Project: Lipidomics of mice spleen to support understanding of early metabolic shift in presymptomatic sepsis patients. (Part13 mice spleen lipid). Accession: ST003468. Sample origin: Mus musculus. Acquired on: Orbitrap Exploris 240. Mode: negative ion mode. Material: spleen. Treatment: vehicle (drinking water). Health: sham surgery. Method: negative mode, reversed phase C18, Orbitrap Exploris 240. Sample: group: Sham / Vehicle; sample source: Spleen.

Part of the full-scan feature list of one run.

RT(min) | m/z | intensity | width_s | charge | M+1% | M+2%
1.38 | 207.976 | 1.8e5 | 20 | - | - | -
1.39 | 581.958 | 1.5e6 | 3 | 1 | 37 | 54
1.39 | 591.986 | 7.3e5 | 3 | 1 | 40 | 29
1.39 | 571.929 | 4.5e5 | 3 | - | - | -
1.39 | 573.927 | 4.1e5 | 2 | - | - | -
1.39 | 493.133 | 3.3e5 | 4 | - | - | -
1.40 | 902.131 | 4.2e5 | 2 | 1 | 90 | -
1.41 | 656.020 | 1.1e6 | 5 | 1 | 58 | 28
1.41 | 447.064 | 1.0e6 | 4 | 1 | 30 | 20
1.41 | 225.008 | 6.9e5 | 5 | - | - | -
1.41 | 674.025 | 3.3e5 | 6 | - | - | -
1.41 | 622.958 | 3.0e5 | 7 | - | - | -
1.41 | 1036.133 | 2.1e5 | 4 | 1 | 76 | -
1.41 | 649.988 | 2.0e5 | 5 | - | - | -
1.41 | 640.016 | 1.9e5 | 6 | - | - | -
1.41 | 572.384 | 1.8e5 | 4 | - | - | -
1.41 | 1020.159 | 1.8e5 | 4 | - | - | -
1.43 | 224.027 | 1.5e6 | 4 | - | - | -
1.43 | 452.278 | 1.3e6 | 4 | 1 | 25 | -
1.43 | 645.992 | 1.1e6 | 7 | 1 | 54 | 66
1.43 | 627.067 | 1.0e6 | 5 | 1 | 43 | 36
1.43 | 203.087 | 9.0e5 | 4 | - | - | -
1.43 | 594.014 | 8.4e5 | 6 | - | - | -
1.43 | 621.092 | 8.1e5 | 5 | 1 | 59 | 27
1.43 | 975.156 | 7.0e5 | 3 | - | - | -
1.43 | 604.042 | 5.5e5 | 6 | 1 | 59 | -
1.43 | 507.121 | 5.4e5 | 3 | 1 | 47 | -
1.43 | 551.086 | 5.2e5 | 5 | 1 | 46 | 26
1.43 | 590.040 | 5.0e5 | 4 | 1 | 57 | 44
1.43 | 549.090 | 4.5e5 | 5 | 1 | 49 | -
1.43 | 501.068 | 3.9e5 | 4 | - | - | -
1.43 | 545.038 | 2.8e5 | 3 | - | - | -
1.43 | 561.040 | 2.7e5 | 5 | 1 | 48 | -
1.43 | 203.074 | 2.5e5 | 5 | - | - | -
1.43 | 533.118 | 2.3e5 | 4 | - | - | -
1.43 | 623.029 | 2.1e5 | 7 | - | - | -
1.43 | 641.377 | 2.1e5 | 5 | - | - | -
1.43 | 703.348 | 2.1e5 | 3 | - | - | -
1.43 | 1021.158 | 1.9e5 | 5 | - | - | -
1.43 | 626.002 | 1.7e5 | 5 | - | - | -
1.43 | 321.904 | 1.7e5 | 32 | - | - | -
1.43 | 201.071 | 1.6e5 | 5 | - | - | -
1.44 | 240.059 | 1.5e6 | 4 | 1 | 11 | -
1.44 | 241.056 | 1.2e6 | 4 | - | - | -
1.44 | 225.025 | 1.2e6 | 4 | - | - | -
1.44 | 509.100 | 1.2e6 | 3 | 1 | 40 | 31
1.44 | 497.092 | 8.2e5 | 4 | 1 | 45 | 53
1.44 | 499.071 | 6.3e5 | 4 | - | - | -
1.44 | 581.060 | 5.3e5 | 5 | - | - | -
1.44 | 974.154 | 4.9e5 | 4 | - | - | -
1.44 | 487.113 | 4.8e5 | 4 | 1 | 48 | -
1.44 | 593.097 | 3.7e5 | 7 | 1 | 55 | 51
1.44 | 544.038 | 3.4e5 | 5 | - | - | -
1.44 | 445.084 | 3.2e5 | 3 | - | - | -
1.44 | 663.997 | 2.6e5 | 7 | 1 | 41 | 76
1.44 | 1438.273 | 2.5e5 | 4 | 1 | 131 | -
1.44 | 1010.132 | 1.9e5 | 5 | 1 | 88 | -
1.44 | 433.102 | 1.9e5 | 5 | - | - | -
1.44 | 419.050 | 1.8e5 | 3 | - | - | -
1.45 | 556.304 | 6.2e5 | 4 | - | - | -
1.45 | 645.073 | 5.0e5 | 7 | 1 | 47 | -
1.45 | 629.988 | 2.2e5 | 5 | - | - | -
1.45 | 688.039 | 2.1e5 | 6 | 1 | 48 | 61
1.45 | 675.026 | 2.1e5 | 5 | - | - | -
1.45 | 642.015 | 1.7e5 | 5 | - | - | -
1.46 | 621.957 | 5.0e5 | 6 | - | - | -
1.46 | 583.985 | 4.0e5 | 7 | 1 | 48 | -
1.46 | 595.015 | 3.7e5 | 7 | - | - | -
1.47 | 623.954 | 5.9e5 | 7 | 1 | 43 | 49
1.47 | 608.989 | 5.5e5 | 7 | 1 | 46 | 55
1.47 | 619.016 | 5.3e5 | 7 | 1 | 49 | 22
1.47 | 620.093 | 3.2e5 | 6 | - | - | -
1.49 | 485.338 | 7.6e5 | 4 | 1 | 21 | -
1.50 | 478.294 | 7.4e5 | 4 | 1 | 26 | -
1.50 | 677.981 | 3.5e5 | 3 | - | - | -
1.51 | 462.080 | 7.0e5 | 4 | 1 | 18 | 89
1.52 | 426.103 | 1.3e6 | 4 | 1 | 20 | 60
1.52 | 563.033 | 9.9e5 | 5 | 1 | 43 | 29
1.52 | 581.957 | 7.6e5 | 5 | 1 | 44 | 57
1.52 | 591.987 | 4.4e5 | 3 | 1 | 49 | 32
1.52 | 225.008 | 3.7e5 | 4 | - | - | -
1.52 | 592.362 | 2.2e5 | 5 | 1 | 31 | -
1.52 | 417.207 | 2.2e5 | 3 | 1 | 21 | -
1.52 | 466.074 | 2.1e5 | 3 | - | - | -
1.54 | 637.052 | 3.5e5 | 4 | 1 | 48 | 33
1.54 | 655.976 | 2.0e5 | 4 | 1 | 58 | 73
1.55 | 609.059 | 4.6e5 | 3 | 1 | 56 | 35
1.55 | 627.981 | 3.8e5 | 3 | 1 | 49 | 62
1.55 | 653.086 | 2.6e5 | 5 | 1 | 48 | -
1.55 | 571.929 | 2.2e5 | 7 | 1 | 50 | 99
1.55 | 638.011 | 1.9e5 | 3 | 1 | 45 | 35
1.57 | 663.958 | 3.7e5 | 5 | 1 | 61 | 107
1.57 | 449.043 | 3.0e5 | 5 | 1 | 41 | 25
1.57 | 521.082 | 2.1e5 | 5 | 1 | 42 | 40
1.57 | 493.069 | 1.8e5 | 4 | 1 | 35 | 23
1.58 | 655.061 | 1.1e6 | 3 | 1 | 49 | 32
1.58 | 673.987 | 5.6e5 | 3 | 1 | 48 | 57
1.58 | 684.015 | 2.4e5 | 3 | 1 | 56 | 36
1.58 | 371.066 | 2.0e5 | 4 | 1 | 25 | 16
1.58 | 609.036 | 1.9e5 | 5 | - | - | -
